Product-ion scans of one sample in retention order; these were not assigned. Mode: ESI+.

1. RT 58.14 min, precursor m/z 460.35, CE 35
```text
156.196(16)
210.181(34)
266.050(18)
304.065(9)
332.944(16)
358.039(22)
361.220(26)
370.147(25)
374.458(17)
387.225(13)
393.279(50)
411.238(37)
424.507(75)
425.368(34)
429.375(22)
440.434(71)
441.780(12)
443.231(100)
```

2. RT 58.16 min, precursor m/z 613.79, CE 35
```text
309.053(9)
314.242(23)
373.965(18)
409.352(17)
415.246(14)
473.175(11)
517.236(47)
517.908(22)
523.029(23)
525.602(52)
580.643(22)
595.288(100)
```

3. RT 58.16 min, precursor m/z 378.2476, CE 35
```text
148.937(40)
185.008(16)
307.357(100)
329.117(48)
334.287(27)
342.988(79)
350.092(36)
```

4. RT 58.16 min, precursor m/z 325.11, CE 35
```text
136.983(3)
145.160(1)
162.837(4)
164.982(1)
179.149(1)
212.193(1)
227.053(1)
228.996(4)
236.928(1)
239.002(2)
241.125(2)
243.063(3)
259.127(1)
268.259(100)
269.265(77)
279.164(5)
281.312(2)
283.209(2)
286.910(3)
289.135(28)
307.198(39)
309.296(2)
```

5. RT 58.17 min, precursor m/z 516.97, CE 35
```text
147.895(28)
248.876(14)
253.288(33)
261.322(31)
320.153(9)
338.065(7)
346.317(12)
370.947(7)
374.166(24)
400.915(27)
419.076(7)
426.141(28)
455.781(8)
467.045(100)
470.238(82)
470.842(40)
493.400(15)
498.775(85)
499.986(10)
```

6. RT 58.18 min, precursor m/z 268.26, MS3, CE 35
```text
212.157(100)
213.156(5)
252.287(3)
```

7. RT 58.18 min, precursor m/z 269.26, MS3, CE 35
```text
212.191(34)
213.164(100)
253.248(6)
```

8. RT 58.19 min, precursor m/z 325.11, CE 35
```text
162.889(2)
178.981(2)
212.040(1)
213.113(2)
216.881(2)
222.922(3)
227.104(2)
268.131(100)
269.231(50)
271.159(2)
278.893(1)
288.928(13)
307.226(14)
```

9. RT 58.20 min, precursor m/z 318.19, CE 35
```text
96.967(48)
100.872(50)
111.081(14)
113.051(73)
114.883(27)
143.137(61)
144.975(16)
162.979(20)
166.947(31)
172.050(30)
183.118(36)
186.934(54)
198.946(72)
200.185(51)
202.985(28)
214.839(24)
229.157(82)
240.888(67)
242.898(36)
251.312(15)
252.122(15)
254.914(21)
269.247(100)
273.117(42)
277.046(97)
279.154(17)
283.269(29)
285.307(18)
287.020(16)
```

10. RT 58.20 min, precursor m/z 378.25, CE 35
```text
111.130(5)
121.020(6)
135.026(29)
142.820(5)
151.053(14)
155.002(11)
162.962(3)
202.923(16)
204.980(10)
210.097(14)
225.197(8)
227.216(6)
243.308(13)
270.335(3)
276.175(12)
280.326(14)
288.275(14)
289.316(31)
298.973(4)
303.999(5)
311.156(22)
314.969(9)
319.262(15)
324.902(5)
327.910(3)
328.949(15)
332.372(26)
332.994(5)
342.982(41)
349.955(14)
360.288(100)
361.073(81)
```

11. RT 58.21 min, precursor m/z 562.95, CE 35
```text
191.127(20)
267.864(29)
345.018(19)
437.167(30)
442.013(34)
455.051(15)
544.559(76)
545.337(69)
550.795(100)
```

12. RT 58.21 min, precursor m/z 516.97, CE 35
```text
302.052(46)
365.951(12)
372.196(41)
419.180(67)
427.292(20)
430.263(20)
473.454(57)
475.011(56)
481.341(99)
482.511(12)
485.110(44)
488.287(28)
498.370(54)
499.276(100)
```

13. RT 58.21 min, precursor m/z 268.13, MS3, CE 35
```text
212.161(100)
252.003(6)
```

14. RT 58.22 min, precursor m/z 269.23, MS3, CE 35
```text
212.128(45)
213.177(100)
252.276(2)
253.130(2)
```

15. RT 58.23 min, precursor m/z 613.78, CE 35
```text
293.837(47)
373.132(32)
451.039(44)
497.300(27)
529.117(91)
574.129(46)
595.312(100)
596.632(69)
599.509(73)
```

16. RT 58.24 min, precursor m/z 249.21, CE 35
```text
95.008(1)
100.963(1)
114.885(25)
131.118(2)
132.966(5)
135.108(2)
161.087(2)
163.070(2)
172.884(100)
174.869(12)
177.211(2)
178.117(1)
178.870(4)
191.089(2)
193.030(4)
202.983(7)
206.973(6)
213.078(7)
231.053(37)
233.094(2)
237.142(4)
```

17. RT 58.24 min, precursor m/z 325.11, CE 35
```text
195.889(1)
212.059(3)
241.296(1)
246.986(3)
253.299(2)
265.014(1)
268.124(100)
269.145(40)
269.786(1)
271.011(4)
284.086(2)
288.979(12)
289.690(1)
307.158(11)
308.697(2)
```

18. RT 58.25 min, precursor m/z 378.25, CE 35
```text
112.983(40)
123.137(32)
174.932(40)
177.941(17)
179.026(29)
182.991(14)
189.149(75)
209.098(57)
241.194(13)
290.039(18)
299.022(50)
304.376(12)
306.316(59)
316.321(12)
329.146(54)
336.346(37)
348.413(29)
359.792(100)
361.395(53)
```

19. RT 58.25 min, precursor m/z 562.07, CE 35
```text
197.034(13)
221.137(31)
241.111(8)
321.763(36)
345.035(15)
363.375(23)
364.304(27)
391.315(27)
430.677(35)
454.113(54)
471.520(19)
480.318(19)
487.419(19)
498.554(83)
524.056(78)
526.698(29)
532.316(59)
543.158(37)
544.349(100)
545.025(19)
546.829(53)
```

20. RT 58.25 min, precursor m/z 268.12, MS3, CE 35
```text
166.217(5)
183.906(2)
212.067(100)
213.090(3)
224.347(1)
252.386(3)
```

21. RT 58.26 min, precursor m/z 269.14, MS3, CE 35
```text
121.974(3)
197.246(4)
212.156(19)
213.131(100)
252.040(4)
252.918(5)
```

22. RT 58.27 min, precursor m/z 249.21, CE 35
```text
98.965(1)
114.154(3)
114.897(39)
116.955(20)
136.976(1)
142.942(2)
149.120(1)
159.033(9)
160.938(1)
172.932(100)
175.175(5)
193.224(2)
203.094(6)
206.090(1)
206.959(1)
213.016(3)
219.082(4)
228.147(8)
231.037(45)
232.045(3)
```

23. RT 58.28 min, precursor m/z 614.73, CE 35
```text
253.302(22)
282.200(49)
293.022(13)
308.767(19)
315.182(47)
362.986(32)
377.225(19)
415.818(89)
489.671(57)
490.305(16)
493.436(100)
494.194(44)
510.328(16)
516.220(45)
526.326(62)
538.115(30)
543.798(19)
550.887(19)
555.450(42)
571.956(91)
578.177(91)
596.232(42)
```

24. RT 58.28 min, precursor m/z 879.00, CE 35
```text
482.703(31)
550.574(16)
820.402(57)
822.032(34)
826.436(100)
```

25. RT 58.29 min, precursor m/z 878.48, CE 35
```text
710.642(21)
850.574(100)
```

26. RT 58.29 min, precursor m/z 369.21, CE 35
```text
151.116(1)
165.131(4)
175.053(6)
195.100(11)
226.967(2)
231.163(2)
237.078(4)
265.251(1)
267.040(3)
281.060(9)
295.222(6)
307.293(7)
311.098(4)
325.274(12)
327.285(15)
333.075(4)
339.421(2)
351.126(100)
351.963(2)
359.746(20)
```

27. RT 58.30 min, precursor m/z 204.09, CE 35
```text
83.873(3)
84.984(1)
95.934(13)
96.910(1)
99.030(2)
113.995(56)
125.854(49)
126.957(9)
138.047(28)
143.919(90)
145.023(9)
149.908(6)
156.035(21)
162.028(5)
167.920(100)
174.092(3)
183.173(2)
186.087(54)
187.081(1)
```

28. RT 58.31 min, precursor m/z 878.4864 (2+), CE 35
```text
316.978(10)
792.515(18)
834.343(7)
976.554(15)
1000.469(12)
1449.665(8)
1601.364(9)
1621.818(6)
1627.532(12)
1629.439(5)
1637.259(14)
1651.528(20)
1676.580(52)
1685.826(5)
1701.666(8)
1727.925(10)
1737.226(100)
```

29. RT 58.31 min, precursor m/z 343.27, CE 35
```text
169.046(1)
181.136(4)
199.154(4)
213.105(3)
240.742(6)
242.925(3)
271.981(6)
307.296(10)
308.238(4)
312.326(3)
312.959(8)
325.220(100)
```

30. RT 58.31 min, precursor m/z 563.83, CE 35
```text
348.838(19)
363.417(100)
527.950(23)
545.113(29)
554.933(20)
```

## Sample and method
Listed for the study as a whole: food metagenome, blank sample
MS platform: LTQ-FT (Thermo Fisher Scientific)
Sample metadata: food: Lactic acid bacteria beverages; organism: food metagenome
Title: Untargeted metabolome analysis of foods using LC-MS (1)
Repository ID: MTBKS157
